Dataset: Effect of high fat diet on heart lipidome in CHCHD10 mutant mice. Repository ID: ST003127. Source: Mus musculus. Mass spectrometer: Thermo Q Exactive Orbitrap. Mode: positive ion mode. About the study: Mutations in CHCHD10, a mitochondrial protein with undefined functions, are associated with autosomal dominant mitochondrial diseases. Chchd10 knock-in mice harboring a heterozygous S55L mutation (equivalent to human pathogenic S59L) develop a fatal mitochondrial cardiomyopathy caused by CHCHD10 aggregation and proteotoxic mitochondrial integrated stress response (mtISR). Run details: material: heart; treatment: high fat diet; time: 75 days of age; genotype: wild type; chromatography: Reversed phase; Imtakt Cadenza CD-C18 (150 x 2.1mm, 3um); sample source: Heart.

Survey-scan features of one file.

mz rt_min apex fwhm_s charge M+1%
961.6834 5.38 4.4e5 7 - -
1089.5884 5.38 4.4e5 8 - -
627.2979 5.38 4.3e5 7 - -
604.2904 5.38 3.5e5 7 - -
444.3685 5.40 7.8e5 7 - -
512.3342 5.40 7.7e5 8 - -
1117.6185 5.40 7.1e5 6 - -
1089.6837 5.42 4.3e6 6 1 71
1045.6223 5.42 3.0e6 9 1 57
1113.6842 5.42 2.2e6 6 1 54
580.4392 5.42 1.6e6 6 1 22
1067.6050 5.42 1.4e6 9 1 94
520.3709 5.42 1.4e6 7 - -
492.3668 5.42 1.2e6 9 1 29
1049.5566 5.42 9.2e5 6 1 38
1095.6396 5.42 8.8e5 5 - -
482.3236 5.42 7.1e5 5 - -
1139.6998 5.42 7.0e5 6 1 113
399.2496 5.42 6.1e5 7 - -
1137.6837 5.42 4.5e5 7 1 72
608.3100 5.44 3.8e6 7 1 29
361.2726 5.44 3.8e6 7 1 23
366.3357 5.44 2.7e6 7 1 30
610.3486 5.44 2.5e6 7 1 37
1027.5756 5.44 2.1e6 6 1 65
1021.6219 5.44 1.5e6 6 1 57
540.2482 5.44 1.3e6 7 - -
1043.6047 5.44 1.2e6 5 1 56
1071.6362 5.44 8.1e5 6 - -
1025.5571 5.44 5.5e5 5 - -
279.1582 5.44 5.0e5 7 - -
524.2735 5.46 5.1e6 8 1 32
572.3333 5.46 2.8e6 7 1 37
1003.5757 5.46 1.5e6 5 1 59
554.2864 5.47 6.4e6 7 1 33
452.2757 5.47 9.8e5 8 1 29
536.4150 5.47 8.2e5 7 1 29
546.2560 5.47 7.3e5 8 - -
576.2688 5.47 7.0e5 7 1 30
810.5984 5.49 1.5e6 5 - -
760.5833 5.49 1.1e6 5 - -
786.5984 5.49 1.0e6 8 - -
782.5673 5.49 7.7e5 6 - -
806.5679 5.49 7.4e5 6 - -
326.3772 5.49 4.8e5 6 - -
578.4253 5.49 3.9e5 6 - -
836.6114 5.51 4.1e5 8 - -
282.2784 5.53 6.2e6 7 1 19
300.2890 5.53 3.6e6 7 1 22
639.3426 5.53 8.4e5 9 1 45
997.6226 5.55 9.0e5 5 1 55
655.3144 5.55 7.0e5 7 - -
593.2999 5.55 5.6e5 8 - -
573.3020 5.55 5.5e5 7 - -
863.5580 5.55 4.4e5 5 - -
1061.6520 5.57 3.0e6 6 1 57
479.2956 5.57 2.8e6 7 1 16
337.2727 5.57 1.8e6 7 1 17
1089.6851 5.57 1.1e6 7 1 60
627.2981 5.57 7.7e5 7 1 33
610.3085 5.57 6.0e5 16 1 40
548.3338 5.57 5.8e5 7 - -
1047.6372 5.57 5.7e5 6 - -
651.4080 5.57 5.5e5 7 - -
604.2903 5.57 5.1e5 9 - -
862.5550 5.57 4.9e5 6 - -
1019.6056 5.57 4.5e5 6 - -
528.3075 5.59 6.2e6 7 1 27
303.2312 5.59 1.4e6 8 1 22
586.3486 5.59 1.2e6 7 1 33
502.3268 5.59 1.1e6 7 1 42
550.2887 5.59 9.8e5 8 1 27
598.3481 5.59 8.4e5 7 - -
387.2885 5.59 4.9e5 7 - -
675.4443 5.59 3.3e5 7 - -
470.3843 5.61 2.8e6 8 1 37
508.3386 5.61 8.3e5 7 - -
662.2793 5.61 4.1e5 9 - -
313.2730 5.61 3.6e5 7 - -
642.2469 5.61 3.3e5 7 - -
482.3234 5.63 5.0e6 8 1 24
450.3568 5.63 1.4e6 8 1 27
569.3022 5.63 4.4e5 9 - -
398.3257 5.65 6.7e6 8 1 23
284.3305 5.65 3.9e6 8 1 17
530.2862 5.65 1.7e6 7 1 32
474.3578 5.65 5.3e5 11 1 27
430.3520 5.65 3.3e5 21 - -
481.2703 5.67 5.9e5 7 1 27
459.2877 5.67 5.0e5 7 - -
329.2248 5.67 4.1e5 7 - -
621.3008 5.69 3.5e5 8 1 45
584.3106 5.71 1.1e6 8 1 32
581.3073 5.71 9.8e5 8 1 21
599.3177 5.71 7.7e5 7 1 30
608.3101 5.73 3.6e6 7 1 35
562.3492 5.73 9.9e5 7 1 41
298.3461 5.73 3.3e5 7 - -
339.2887 5.75 3.1e6 9 1 22
500.2739 5.75 3.0e6 7 1 19
533.2841 5.75 8.9e5 8 - -
511.3027 5.75 8.8e5 8 1 32
808.5820 5.75 5.7e5 9 1 54
522.2561 5.75 5.6e5 7 1 23
516.2495 5.75 4.7e5 8 - -
460.2803 5.75 3.3e5 6 - -
596.3700 5.77 3.3e6 7 1 35
810.5989 5.77 1.9e6 7 1 56
834.5989 5.77 1.5e6 7 1 57
786.5990 5.77 1.4e6 7 1 47
760.5831 5.77 1.2e6 7 1 53
782.5674 5.77 1.0e6 7 1 48
788.6142 5.77 9.7e5 7 1 56
758.5684 5.77 8.2e5 7 1 49
556.3027 5.77 5.8e5 7 1 51
496.3994 5.77 5.3e5 7 1 29
784.5829 5.77 4.4e5 7 1 52
800.5716 5.77 4.3e5 8 1 44
493.2916 5.77 3.5e5 8 - -
806.5676 5.79 9.8e5 7 1 53
494.3831 5.79 7.8e5 11 1 31
645.3321 5.79 5.7e5 8 1 31
768.5527 5.79 3.6e5 6 - -
664.4292 5.79 3.4e5 6 - -
485.2867 5.81 6.4e6 8 1 22
467.2762 5.81 5.7e6 7 1 26
313.2730 5.81 5.2e6 8 1 20
507.2689 5.81 4.4e6 7 1 25
449.2653 5.81 2.9e6 8 1 25
529.2507 5.81 1.1e6 7 1 28
515.3833 5.81 7.7e5 8 1 34
523.2431 5.81 7.3e5 6 - -
991.5476 5.81 3.8e5 6 1 53
531.3459 5.81 3.8e5 9 1 27
530.3444 5.81 3.4e5 6 - -
1013.5297 5.81 3.4e5 5 1 61
508.3391 5.83 4.3e6 8 1 29
302.3048 5.83 2.2e6 8 1 23
756.5451 5.83 6.6e5 7 1 40
284.2942 5.85 5.6e5 8 - -
712.5193 5.86 9.3e5 8 1 43
402.3573 5.86 4.4e5 7 1 28
598.3492 5.86 3.9e5 8 1 34
504.3080 5.88 7.3e5 8 1 33
550.2896 5.90 3.5e6 8 1 30
387.2887 5.90 9.1e5 8 1 28
572.2720 5.90 6.6e5 12 1 41
566.2643 5.90 6.1e5 7 1 37
372.3465 5.90 5.7e5 8 1 20
342.3361 5.92 3.2e6 7 1 25
668.4933 5.92 1.3e6 7 1 36
476.3731 5.92 1.1e6 7 1 27
504.3436 5.92 9.3e5 7 1 30
412.3414 5.92 5.4e5 9 1 32
534.2950 5.94 3.9e6 7 1 30
365.3046 5.94 7.3e5 7 1 23
493.2921 5.94 3.9e5 7 - -
991.6703 5.94 3.3e5 5 - -
270.3150 5.96 2.5e6 8 1 18
478.3280 5.96 4.5e5 7 - -
450.3571 5.98 5.0e6 8 1 28
624.4671 6.00 1.3e6 7 1 38
256.2994 6.00 1.1e6 8 1 16
506.3598 6.00 4.7e5 7 1 25
594.3521 6.02 3.1e6 8 1 33
610.3264 6.02 9.8e5 9 1 35
491.2919 6.02 4.9e5 7 1 31
732.5454 6.02 3.5e5 9 1 40
368.3517 6.04 6.8e6 7 1 27
556.3027 6.04 3.9e5 6 - -
360.3618 6.04 3.8e5 7 - -
438.3572 6.04 3.4e5 8 1 33
614.4826 6.06 4.0e5 18 1 35
526.4302 6.06 3.5e5 33 - -
551.3804 6.08 1.9e6 6 1 30
580.4410 6.08 1.1e6 7 1 30
629.3146 6.08 8.8e5 5 - -
567.3543 6.08 7.4e5 5 - -
612.3237 6.08 7.3e5 6 1 31
664.2953 6.08 4.6e5 5 - -
688.5192 6.08 4.5e5 6 1 28
606.3078 6.08 4.3e5 5 - -
1065.6839 6.10 2.8e6 6 1 58
1093.7178 6.10 6.7e5 4 - -
570.4558 6.10 4.2e5 32 - -
1051.7504 6.12 5.1e5 3 - -
581.3632 6.12 4.5e5 3 - -
778.9937 6.14 1.8e6 8 - -
462.2973 6.14 1.7e6 8 1 34
414.3572 6.14 8.6e5 13 - -
536.4154 6.14 7.9e5 7 - -
478.3277 6.16 6.9e6 8 1 19
1055.6410 6.16 1.9e6 7 1 60
1067.7002 6.16 1.7e6 9 1 55
651.4440 6.16 7.5e5 13 - -
1014.1541 6.18 3.2e6 7 - -
1002.6567 6.18 2.0e6 6 2 95
580.3599 6.18 1.4e6 14 - -
1026.6592 6.18 1.3e6 7 2 108
762.9773 6.18 9.1e5 6 - -
